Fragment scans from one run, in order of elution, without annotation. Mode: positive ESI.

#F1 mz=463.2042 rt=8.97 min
m/z	intensidad
183.211	0.913
188.098	0.978
191.184	0.870
243.287	0.848
289.133	0.761
327.232	1.000
389.710	0.826
452.778	0.935
460.236	0.913
460.300	1.000
460.330	0.978
460.415	0.957
461.223	0.761
461.304	0.761

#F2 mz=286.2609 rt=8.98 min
m/z	intensidad
119.941	0.500
139.107	0.448
170.200	0.406
229.211	0.469
239.154	0.427
263.887	0.469
268.304	0.406
271.135	0.365
283.952	0.365
284.230	0.688
284.294	1.000
284.336	0.584

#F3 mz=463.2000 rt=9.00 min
m/z	intensidad
185.034	0.779
214.260	0.678
250.158	0.729
257.067	0.814
270.313	0.796
302.201	0.779
370.195	1.000
397.246	0.847
398.159	0.796
402.471	0.678
428.248	0.796
449.847	0.779
452.295	0.847
461.355	0.763

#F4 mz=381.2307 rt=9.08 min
m/z	intensidad
109.098	1.000
120.998	0.256
127.111	0.429
142.997	0.212
215.047	0.227
239.234	0.207
251.118	0.241
271.318	0.207
307.227	0.227
315.165	0.212
323.197	0.197
325.139	0.202
361.757	0.207
378.291	0.291

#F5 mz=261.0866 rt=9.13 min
m/z	intensidad
131.009	0.425
178.023	0.400
203.035	0.333
203.969	0.467
209.117	0.308
214.750	0.408
217.146	0.458
222.049	0.333
229.166	0.325
231.114	0.367
258.282	0.400
259.085	1.000
259.280	0.400

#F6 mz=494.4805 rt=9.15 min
m/z	intensidad
165.126	0.376
226.950	0.530
242.078	0.427
270.329	0.427
378.945	0.367
396.302	0.333
409.271	0.359
428.891	0.427
437.232	0.427
464.275	0.487
491.295	0.410
491.529	0.367
492.291	0.504
492.557	1.000

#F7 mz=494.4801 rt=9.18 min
m/z	intensidad
157.081	0.606
166.087	0.468
169.961	0.489
179.142	0.542
226.953	0.575
247.154	0.415
270.309	0.564
288.925	0.436
290.943	0.394
425.349	0.521
455.334	0.489
463.285	0.479
492.294	0.468
492.546	1.000

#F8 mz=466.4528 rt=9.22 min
m/z	intensidad
166.053	0.489
171.063	0.578
188.103	0.544
214.988	0.467
242.288	0.611
243.113	0.444
261.087	0.500
262.924	0.500
285.193	0.511
327.936	0.467
397.186	0.444
463.312	0.966
463.775	1.000
464.300	0.500

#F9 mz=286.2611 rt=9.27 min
m/z	intensidad
99.038	0.977
187.994	1.000
216.930	0.841
268.300	0.977
284.295	0.773
284.325	0.773

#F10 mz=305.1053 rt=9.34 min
m/z	intensidad
167.006	0.364
181.004	0.504
189.862	0.322
202.904	0.339
232.884	0.297
236.907	0.355
266.105	0.330
287.062	0.347
299.887	0.289
303.108	1.000
303.202	0.405

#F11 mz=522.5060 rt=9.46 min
m/z	intensidad
133.087	0.696
247.214	0.709
249.101	0.658
253.037	0.608
288.936	0.849
319.878	0.633
320.876	0.773
341.319	0.671
388.869	0.646
405.840	0.595
492.275	0.583
519.370	0.911
520.286	0.950
520.575	1.000

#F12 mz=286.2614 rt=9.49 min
m/z	intensidad
103.954	0.691
118.966	0.727
131.084	0.818
202.191	0.982
203.191	0.982
205.079	0.891
220.932	1.000
239.167	0.727
263.094	0.818
266.888	0.727
269.002	0.746
273.223	0.709
284.289	0.782
284.327	0.746

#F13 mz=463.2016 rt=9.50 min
m/z	intensidad
207.033	0.750
218.970	0.783
223.076	1.000
283.201	0.750
345.165	0.950
361.202	0.717
386.234	0.700
393.211	0.883
398.369	0.700
449.265	0.733
460.240	0.817
460.296	0.717
461.299	0.800
461.329	0.750

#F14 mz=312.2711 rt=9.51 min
m/z	intensidad
110.059	0.724
219.987	0.776
222.957	0.793
230.859	0.965
246.001	0.742
251.122	0.655
271.095	0.603
272.072	0.603
281.689	0.742
295.242	1.000
297.150	0.879
304.874	0.690
309.205	0.621
310.196	0.742

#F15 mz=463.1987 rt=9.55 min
m/z	intensidad
175.114	0.489
219.108	0.435
259.071	0.402
285.183	0.446
360.196	0.424
393.210	1.000
397.241	0.391
397.279	0.446
460.269	0.424
460.799	0.544
461.128	0.402
461.290	0.413
461.339	0.272

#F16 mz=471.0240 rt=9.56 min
m/z	intensidad
116.053	0.432
123.119	0.358
172.117	0.703
173.123	0.378
190.021	0.351
197.968	0.304
284.183	0.365
288.040	0.338
357.316	0.304
369.161	0.338
467.809	0.304
468.540	0.750
469.289	1.000
469.348	0.378

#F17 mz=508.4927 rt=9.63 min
m/z	intensidad
226.951	0.857
256.298	0.878
262.920	0.939
341.179	0.837
342.182	0.959
385.216	1.000
406.794	0.857
414.781	0.898
421.230	0.837
438.376	0.939
471.424	0.918
477.272	0.898
505.414	0.980
506.555	0.959

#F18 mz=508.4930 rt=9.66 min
m/z	intensidad
184.896	0.524
226.951	0.419
271.324	0.438
285.116	0.409
306.890	0.495
325.042	0.448
342.190	1.000
343.193	0.524
421.835	0.419
441.307	0.495
463.541	0.600
467.384	0.429
505.331	0.400
506.716	0.467

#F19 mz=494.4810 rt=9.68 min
m/z	intensidad
81.018	0.526
210.122	0.482
220.932	0.447
226.953	1.000
257.172	0.403
299.876	0.430
362.932	0.456
439.811	0.465
463.781	0.474
474.930	0.544
478.942	0.403
480.250	0.395
491.321	0.395
492.552	0.859

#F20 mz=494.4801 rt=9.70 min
m/z	intensidad
184.131	0.240
220.930	0.204
226.950	1.000
268.303	0.218
270.314	0.280
294.950	0.240
308.813	0.200
356.907	0.218
359.127	0.200
453.802	0.209
455.159	0.204
489.804	0.218
491.303	0.271
492.557	0.675

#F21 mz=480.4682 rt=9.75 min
m/z	intensidad
78.025	0.625
87.052	0.679
111.038	0.875
184.888	0.786
242.282	0.661
256.301	0.589
284.327	0.679
329.192	0.786
377.362	0.643
443.296	0.786
460.474	0.679
477.226	0.821
477.332	1.000
478.167	0.875

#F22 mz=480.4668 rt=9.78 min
m/z	intensidad
158.963	0.561
207.881	0.551
210.122	0.786
242.279	0.472
309.772	0.573
311.206	0.595
353.268	0.573
391.873	0.472
413.266	0.651
441.291	1.000
442.716	0.517
466.360	0.573
478.546	0.494
478.796	0.573

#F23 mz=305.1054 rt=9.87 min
m/z	intensidad
107.962	0.298
123.081	0.250
149.022	0.423
179.144	0.280
207.072	0.232
216.903	0.220
235.905	0.214
239.141	0.286
258.101	0.256
272.288	0.250
301.124	0.434
302.123	0.268
303.107	1.000
303.141	0.470

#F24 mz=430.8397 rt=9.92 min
m/z	intensidad
141.128	0.073
158.964	0.195
172.121	0.085
177.105	0.069
184.890	0.078
226.951	1.000
229.081	0.089
294.937	0.081
339.087	0.070
379.456	0.070
428.249	0.070
429.177	0.075
429.248	0.070
429.322	0.239

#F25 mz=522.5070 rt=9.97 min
m/z	intensidad
177.113	0.416
237.102	0.246
248.140	0.277
252.877	0.262
270.319	0.236
317.696	0.246
320.867	1.000
388.856	0.436
417.232	0.256
429.384	0.262
452.793	0.241
478.215	0.267
520.312	0.267
520.576	0.498

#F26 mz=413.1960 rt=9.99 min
m/z	intensidad
191.136	0.155
216.934	0.193
232.091	0.239
235.112	0.172
242.093	0.155
246.132	0.181
370.064	0.185
371.152	0.206
371.221	0.269
410.408	0.139
410.475	0.937
411.244	0.151
411.337	0.101
411.471	1.000

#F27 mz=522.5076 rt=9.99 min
m/z	intensidad
134.088	0.465
184.888	1.000
213.055	0.555
219.093	0.406
243.945	0.485
270.314	0.624
288.923	0.436
326.223	0.446
388.847	0.564
440.270	0.406
454.866	0.416
519.323	0.465
519.795	0.436
520.576	0.693

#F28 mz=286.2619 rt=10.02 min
m/z	intensidad
142.959	0.239
145.110	0.211
146.125	0.280
165.999	0.211
173.136	0.211
207.204	0.188
243.880	0.193
249.217	0.239
253.188	0.197
262.081	0.202
270.178	0.216
270.302	0.184
284.186	0.211
284.292	1.000

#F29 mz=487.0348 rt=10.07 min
m/z	intensidad
64.979	0.089
116.053	0.180
165.059	0.084
172.116	1.000
173.120	0.115
177.110	0.075
218.103	0.202
361.200	0.128
413.272	0.115
417.260	0.113
439.132	0.139
473.316	0.151
484.300	0.085
485.293	0.207

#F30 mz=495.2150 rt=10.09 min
m/z	intensidad
158.963	0.790
198.144	0.450
226.952	0.860
240.269	0.450
256.298	0.480
299.122	0.640
413.270	0.820
414.261	0.650
430.923	0.460
438.243	0.550
455.304	0.430
464.277	0.430
492.551	0.939
493.542	1.000

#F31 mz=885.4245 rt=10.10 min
m/z	intensidad
301.141	0.055
413.266	0.315
414.271	0.065
494.566	0.107
495.300	1.000
495.566	0.072
496.303	0.374
497.310	0.085

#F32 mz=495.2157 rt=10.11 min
m/z	intensidad
99.119	0.132
158.964	0.344
226.953	1.000
242.995	0.147
362.931	0.367
410.064	0.132
413.265	0.170
457.123	0.150
471.791	0.160
472.786	0.150
475.324	0.132
492.312	0.150
492.549	0.277
493.212	0.152

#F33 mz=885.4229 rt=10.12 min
m/z	intensidad
226.955	0.216
413.266	0.417
451.380	0.161
455.321	0.128
494.567	0.524
495.298	1.000
496.304	0.192
496.576	0.126
497.301	0.190
515.238	0.141
547.267	0.128
575.257	0.214
815.522	0.108
816.532	0.115

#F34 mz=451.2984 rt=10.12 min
m/z	intensidad
70.089	0.067
213.142	0.083
226.954	0.057
255.156	0.045
305.155	0.051
323.240	0.053
332.392	0.074
367.145	0.052
413.266	1.000
414.269	0.115
425.271	0.051
431.259	0.047
448.311	0.053
448.472	0.046

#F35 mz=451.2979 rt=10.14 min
m/z	intensidad
226.960	0.164
244.929	0.142
251.115	0.164
252.875	0.175
316.927	0.157
371.161	0.228
381.298	0.157
382.304	0.175
385.234	0.149
413.268	1.000
414.269	0.418
449.197	0.153
449.242	0.179
449.484	0.190

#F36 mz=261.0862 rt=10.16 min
m/z	intensidad
119.083	0.412
124.908	0.386
157.101	0.316
187.062	0.333
212.266	0.447
227.203	0.403
259.080	1.000
259.117	0.570
259.154	0.360

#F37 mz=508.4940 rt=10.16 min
m/z	intensidad
200.102	0.671
226.952	0.937
237.051	0.633
256.300	0.924
270.311	0.696
272.325	0.620
306.895	1.000
323.816	0.583
336.819	0.658
384.135	0.658
417.249	0.646
471.809	0.810
505.557	0.608
506.336	0.595

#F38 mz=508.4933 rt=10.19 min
m/z	intensidad
217.957	0.672
267.154	0.750
272.946	0.688
284.326	0.860
300.997	0.750
306.892	0.703
326.201	0.828
347.816	0.875
359.138	0.766
437.230	0.875
439.266	0.735
460.174	1.000
479.299	0.860
506.564	0.781

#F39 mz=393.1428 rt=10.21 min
m/z	intensidad
102.972	0.557
149.020	0.794
149.057	0.474
226.950	1.000
255.155	0.433
325.059	0.361
331.833	0.361
350.121	0.474
377.284	0.371
387.339	0.485
390.172	0.371
391.196	0.412
391.254	0.392
393.138	0.639

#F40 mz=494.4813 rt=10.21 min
m/z	intensidad
70.974	0.593
155.065	0.556
169.088	0.580
184.887	0.531
226.954	0.975
242.282	0.531
279.086	0.519
284.289	0.543
288.924	0.543
312.321	1.000
437.243	0.630
491.298	0.543
492.299	0.975
492.795	0.692

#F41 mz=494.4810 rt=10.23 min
m/z	intensidad
158.968	0.164
226.952	1.000
259.196	0.083
279.252	0.104
287.972	0.083
294.937	0.099
312.324	0.130
341.362	0.099
362.929	0.199
454.229	0.093
471.796	0.121
491.298	0.204
492.305	0.234
492.549	0.303

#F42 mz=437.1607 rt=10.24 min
m/z	intensidad
128.957	0.623
150.026	0.754
159.125	0.638
184.896	0.609
185.887	0.594
267.173	0.638
270.276	0.594
283.043	0.551
320.867	1.000
348.793	0.754
368.331	0.986
434.227	0.855
434.314	0.638
435.225	0.899

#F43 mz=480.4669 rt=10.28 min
m/z	intensidad
209.051	0.650
226.955	0.715
228.271	0.793
237.103	0.650
242.286	0.754
267.991	0.662
270.316	0.624
311.199	0.662
343.134	0.676
430.107	0.611
430.280	0.637
464.506	1.000
478.295	0.754
478.546	0.793

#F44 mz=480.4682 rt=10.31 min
m/z	intensidad
120.984	0.515
147.079	0.505
158.965	0.536
179.104	0.701
252.870	0.474
275.087	0.495
347.182	0.485
391.924	0.464
408.815	0.577
411.721	0.485
413.269	1.000
414.269	0.670
420.351	0.464
441.293	0.454

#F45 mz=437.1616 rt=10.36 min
m/z	intensidad
128.952	0.460
129.985	0.437
197.973	0.529
221.139	0.598
255.880	0.529
313.090	0.575
320.865	1.000
323.092	0.552
371.155	0.540
371.186	0.471
406.219	0.564
419.862	0.471
435.259	0.575
435.318	0.494

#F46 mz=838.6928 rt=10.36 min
m/z	intensidad
158.965	0.241
226.952	1.000
359.874	0.113
362.926	0.158
397.078	0.092
430.914	0.164
566.889	0.240
634.875	0.132
702.858	0.326
760.852	0.096
771.493	0.157
772.523	0.094
773.491	0.109
836.506	0.096

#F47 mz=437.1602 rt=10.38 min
m/z	intensidad
129.987	0.452
184.887	1.000
305.169	0.452
320.863	0.295
330.059	0.463
335.144	0.421
371.163	0.452
375.200	0.379
434.209	0.452
434.268	0.463
435.190	0.516
435.252	0.432
435.302	0.389

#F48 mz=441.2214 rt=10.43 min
m/z	intensidad
226.955	0.462
227.947	0.506
234.898	0.440
275.121	0.528
287.143	0.550
295.834	0.462
313.091	0.572
315.157	0.560
381.304	0.473
438.241	0.802
438.330	0.506
438.460	0.429
439.234	1.000
439.280	0.692

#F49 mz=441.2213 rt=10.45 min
m/z	intensidad
226.949	0.426
236.989	0.331
238.905	0.278
246.991	0.290
263.284	0.331
275.112	0.509
306.895	0.592
315.158	0.444
323.662	0.296
406.715	0.349
438.241	1.000
438.497	0.752
439.233	0.610
439.283	0.580

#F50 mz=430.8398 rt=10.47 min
m/z	intensidad
158.964	0.116
217.079	0.046
226.952	1.000
227.956	0.095
294.941	0.096
343.233	0.044
362.923	0.111
415.257	0.144
428.285	0.085
429.171	0.075
429.317	0.210

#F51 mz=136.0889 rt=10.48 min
m/z	intensidad
106.068	0.251
107.074	0.497
120.083	0.568
121.089	1.000
134.097	0.236

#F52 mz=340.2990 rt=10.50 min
m/z	intensidad
102.049	0.639
103.039	0.787
133.986	0.754
143.047	0.656
190.900	1.000
227.139	0.836
249.261	0.902
275.100	0.656
282.276	0.590
298.324	0.738
322.853	0.722
337.699	0.639
338.171	0.820
338.350	0.705

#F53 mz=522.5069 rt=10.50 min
m/z	intensidad
184.892	1.000
226.950	0.517
246.091	0.551
270.282	0.494
270.308	0.506
303.890	0.551
388.848	0.528
475.337	0.517
481.296	0.494
485.291	0.775
519.404	0.528
519.596	0.506
520.339	0.820
520.581	0.854

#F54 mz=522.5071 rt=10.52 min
m/z	intensidad
181.974	0.459
184.893	0.402
185.889	0.451
216.154	0.393
218.922	0.435
227.947	0.393
252.883	0.426
328.034	0.426
388.847	1.000
485.357	0.410
489.315	0.402
503.304	0.393
519.837	0.435
520.571	0.853

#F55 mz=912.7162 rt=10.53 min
m/z	intensidad
226.951	0.141
368.236	0.051
430.909	0.080
437.180	0.089
441.295	0.079
494.566	1.000
494.845	0.060
495.568	0.542
496.569	0.120
498.901	0.059
556.873	0.057
909.532	0.081
910.569	0.050
910.658	0.053

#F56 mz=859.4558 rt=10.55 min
m/z	intensidad
226.950	0.068
315.157	0.052
441.298	1.000
442.300	0.303
443.302	0.048

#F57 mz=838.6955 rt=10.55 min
m/z	intensidad
129.985	0.110
158.970	0.206
226.952	1.000
294.945	0.177
362.929	0.188
424.482	0.108
430.916	0.245
494.557	0.151
566.885	0.284
567.896	0.145
634.875	0.149
702.864	0.177
770.843	0.127
771.488	0.129

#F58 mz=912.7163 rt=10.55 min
m/z	intensidad
226.955	0.058
494.566	1.000
495.569	0.564
496.573	0.112
497.582	0.048
909.539	0.048
910.560	0.041

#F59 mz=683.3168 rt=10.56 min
m/z	intensidad
158.964	0.410
160.116	0.385
203.069	0.530
226.952	0.632
243.948	0.453
261.110	0.564
264.150	0.410
345.908	0.444
440.203	0.393
463.198	0.461
643.261	0.718
650.375	0.402
679.492	0.453
681.409	1.000

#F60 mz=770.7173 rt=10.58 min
m/z	intensidad
158.964	0.154
203.125	0.157
226.950	1.000
314.963	0.141
354.372	0.151
371.228	0.144
430.908	0.251
498.896	0.334
539.392	0.157
563.761	0.157
563.822	0.144
566.889	0.211
568.894	0.191
767.440	0.164

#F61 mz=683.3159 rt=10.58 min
m/z	intensidad
107.969	0.540
136.116	0.517
140.071	0.494
150.959	0.573
160.124	0.618
239.955	0.573
266.179	0.630
298.912	0.517
347.123	0.517
377.094	0.618
613.338	1.000
639.347	0.674
642.262	0.922
643.273	0.540

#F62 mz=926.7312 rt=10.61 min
m/z	intensidad
226.953	0.229
315.150	0.117
320.865	0.108
409.161	0.110
441.300	0.571
494.560	0.167
508.338	0.170
508.579	1.000
509.326	0.158
509.583	0.690
510.585	0.156
511.563	0.117
757.430	0.122
923.016	0.115

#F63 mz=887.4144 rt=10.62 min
m/z	intensidad
441.296	0.066
459.221	0.068
466.529	0.076
473.236	0.164
474.236	0.090
487.243	0.121
494.561	0.082
515.245	0.137
516.246	0.089
547.268	0.435
548.268	0.110
575.265	1.000
576.267	0.279
577.272	0.073

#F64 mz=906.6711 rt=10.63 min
m/z	intensidad
226.952	0.511
362.925	0.142
430.910	0.214
492.547	0.088
494.564	1.000
498.897	0.093
532.255	0.091
566.881	0.126
606.277	0.101
634.872	0.146
770.853	0.118
771.846	0.114
838.838	0.094
903.560	0.129

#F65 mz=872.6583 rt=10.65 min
m/z	intensidad
158.963	0.125
226.951	0.157
362.923	0.145
441.294	0.392
443.296	0.110
454.496	1.000
455.273	0.118
455.317	0.182
455.499	0.433
456.317	0.120
456.508	0.117
457.270	0.438
494.563	0.155
594.253	0.093

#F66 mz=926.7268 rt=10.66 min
m/z	intensidad
226.953	0.344
265.963	0.165
362.930	0.157
430.911	0.157
441.295	0.265
442.301	0.191
494.560	0.185
506.549	0.147
508.579	1.000
509.586	0.281
510.585	0.204
511.415	0.120
529.875	0.149
859.518	0.177

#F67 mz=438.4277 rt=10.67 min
m/z	intensidad
184.898	0.443
209.137	0.461
210.122	0.487
254.148	0.443
268.307	0.513
286.150	0.531
315.154	1.000
321.870	0.426
371.132	0.426
371.161	0.443
378.182	0.426
406.721	0.487
436.286	0.600
436.736	0.426

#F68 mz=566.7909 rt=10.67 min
m/z	intensidad
125.097	0.130
158.964	0.250
173.073	0.128
214.087	0.136
226.951	0.910
265.956	0.170
271.160	0.130
294.939	0.473
299.148	0.128
362.926	1.000
430.910	0.322
497.218	0.138
498.896	0.271
564.337	0.136

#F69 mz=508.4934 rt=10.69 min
m/z	intensidad
179.113	0.158
226.951	0.112
236.989	0.117
269.322	0.114
306.892	0.134
314.801	0.121
336.297	0.126
371.175	0.114
438.239	0.163
439.245	0.143
441.294	1.000
442.300	0.716
443.310	0.158
506.565	0.180

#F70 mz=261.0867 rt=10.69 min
m/z	intensidad
61.092	0.302
95.058	0.319
114.143	0.387
175.997	0.412
188.070	0.336
235.888	0.395
251.920	0.395
259.075	0.403
259.124	1.000
259.164	0.580
259.283	0.319

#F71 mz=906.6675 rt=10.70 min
m/z	intensidad
226.953	0.290
362.929	0.320
494.564	1.000
495.565	0.106
498.900	0.085
625.269	0.079
634.878	0.194
661.295	0.082
702.861	0.095
770.849	0.112
838.838	0.090
886.808	0.074
903.561	0.326
904.574	0.253

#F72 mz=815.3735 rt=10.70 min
m/z	intensidad
158.961	0.619
184.912	0.405
200.953	0.389
226.950	1.000
242.933	0.357
268.848	0.349
399.221	0.508
399.255	0.389
441.298	0.603
487.864	0.373
632.898	0.365
800.988	0.468
812.560	0.365
813.453	0.420

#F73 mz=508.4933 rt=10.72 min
m/z	intensidad
199.097	0.140
205.109	0.135
256.264	0.125
256.299	0.192
257.315	0.179
290.802	0.138
303.899	0.162
306.895	0.219
371.187	0.140
441.296	1.000
442.303	0.265
443.301	0.216
505.327	0.145
506.567	0.160

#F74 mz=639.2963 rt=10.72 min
m/z	intensidad
159.971	0.414
169.043	0.440
171.073	0.474
181.987	0.448
226.950	1.000
283.263	0.500
297.990	0.414
337.154	0.448
377.094	0.534
449.195	0.422
569.315	0.681
571.317	0.586
601.376	0.466
636.441	0.466

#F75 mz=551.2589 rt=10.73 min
m/z	intensidad
155.146	0.495
223.245	0.444
265.962	0.465
266.295	0.454
299.163	0.515
312.302	0.475
435.326	0.505
442.302	0.505
481.262	1.000
484.313	0.545
508.553	0.454
547.837	0.475
548.260	0.454
548.595	0.787

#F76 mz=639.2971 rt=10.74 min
m/z	intensidad
111.040	0.750
155.069	0.764
199.094	0.667
200.960	0.736
226.947	1.000
265.956	0.986
283.264	0.833
312.297	0.694
362.928	0.958
366.106	0.708
375.341	0.694
441.285	0.805
569.321	0.889
637.430	0.902

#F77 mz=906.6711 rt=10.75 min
m/z	intensidad
134.018	0.072
136.014	0.098
158.964	0.134
226.949	0.363
362.922	0.127
430.909	0.218
494.561	1.000
520.248	0.110
566.886	0.072
702.858	0.102
770.847	0.107
887.561	0.081
903.555	0.293
904.563	0.185

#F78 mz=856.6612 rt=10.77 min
m/z	intensidad
226.951	0.057
315.155	0.045
438.500	0.283
439.506	0.091
441.297	1.000
442.300	0.314
443.301	0.074

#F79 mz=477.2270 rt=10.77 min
m/z	intensidad
156.137	1.000
242.276	0.830
307.199	0.811
319.124	0.905
339.149	0.943
343.215	0.849
371.159	0.792
377.207	0.849
441.289	0.943
459.283	0.830
460.747	0.887
474.348	0.811
475.217	0.811
475.438	0.887

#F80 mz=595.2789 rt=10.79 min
m/z	intensidad
70.892	0.485
158.965	0.588
184.890	0.434
226.950	1.000
256.958	0.375
287.142	0.353
320.869	0.353
362.919	0.368
455.314	0.529
476.246	0.375
525.281	0.588
529.798	0.434
593.348	0.478
593.468	0.360

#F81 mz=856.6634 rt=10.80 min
m/z	intensidad
158.965	0.061
226.953	0.054
316.162	0.045
438.502	0.479
439.506	0.219
440.505	0.053
441.297	1.000
442.299	0.491
443.301	0.050
494.563	0.058

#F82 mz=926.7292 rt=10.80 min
m/z	intensidad
158.968	0.097
226.950	0.495
265.963	0.191
306.885	0.095
329.243	0.103
430.910	0.135
441.298	0.099
473.899	0.106
494.565	1.000
495.566	0.860
508.583	0.331
509.579	0.124
788.777	0.101
922.019	0.108

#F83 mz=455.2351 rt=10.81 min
m/z	intensidad
172.051	0.471
175.012	0.451
184.887	0.402
189.016	0.431
198.228	0.412
246.919	0.441
252.894	0.421
255.298	0.412
296.327	0.500
341.010	0.441
436.488	1.000
437.485	0.451
453.219	0.421
453.408	0.490

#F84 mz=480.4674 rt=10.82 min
m/z	intensidad
149.026	0.047
158.966	0.053
171.000	0.047
255.286	0.050
266.091	0.046
315.151	0.071
332.069	0.053
359.218	0.048
363.159	0.047
441.299	1.000
442.301	0.266
454.031	0.053
477.303	0.075
478.313	0.070

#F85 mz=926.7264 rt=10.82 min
m/z	intensidad
158.964	0.096
226.952	0.069
319.038	0.059
336.921	0.079
362.925	0.083
388.854	0.050
438.505	0.052
441.308	0.087
494.564	1.000
495.569	0.319
496.574	0.080
508.580	0.181
680.976	0.043
923.654	0.045

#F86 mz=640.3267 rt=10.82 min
m/z	intensidad
158.973	0.811
161.024	0.689
226.951	1.000
266.969	0.784
283.263	0.757
311.304	0.635
362.947	0.716
413.205	0.594
430.920	0.621
487.715	0.702
501.987	0.608
573.332	0.594
638.357	0.824
638.432	0.662

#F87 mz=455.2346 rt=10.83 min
m/z	intensidad
184.890	0.524
231.248	0.451
252.879	0.984
254.283	0.459
320.866	0.533
329.169	0.582
385.169	0.524
419.259	0.475
436.484	0.451
452.479	0.557
452.512	0.524
453.229	0.787
453.290	1.000
455.240	0.811

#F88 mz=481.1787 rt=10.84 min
m/z	intensidad
103.043	0.084
123.117	0.097
171.131	0.082
189.087	0.094
210.222	0.095
287.072	0.111
331.790	0.088
348.946	0.090
391.188	0.080
413.270	0.116
441.297	1.000
442.301	0.451
478.255	0.092
478.732	0.124

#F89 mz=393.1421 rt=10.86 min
m/z	intensidad
127.036	0.526
149.028	0.553
172.113	0.579
185.893	0.658
216.142	0.777
226.950	0.698
254.879	0.605
257.041	0.540
271.075	0.553
303.121	0.540
377.354	0.685
391.160	0.619
391.190	0.645
391.320	1.000

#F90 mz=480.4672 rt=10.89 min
m/z	intensidad
165.095	0.115
242.136	0.108
254.281	0.176
257.302	0.111
265.961	0.106
270.319	0.106
282.313	0.113
283.180	0.156
296.881	0.123
312.087	0.118
441.297	1.000
442.301	0.317
461.280	0.111
478.414	0.113

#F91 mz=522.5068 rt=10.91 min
m/z	intensidad
108.084	0.151
184.890	0.219
226.955	0.140
252.878	0.277
270.312	0.336
271.316	0.140
294.951	0.147
320.865	0.165
321.867	0.130
441.305	0.238
442.301	0.231
455.311	1.000
456.313	0.378
520.581	0.520

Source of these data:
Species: Cyanobacteria
Instrument: maXis
Study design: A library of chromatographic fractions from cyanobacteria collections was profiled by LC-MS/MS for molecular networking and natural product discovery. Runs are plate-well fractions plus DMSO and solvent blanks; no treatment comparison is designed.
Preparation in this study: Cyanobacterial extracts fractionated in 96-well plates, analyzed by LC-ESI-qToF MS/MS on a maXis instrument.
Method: LC-ESI-qToF MS/MS, maXis
Project: Cyanobacteria
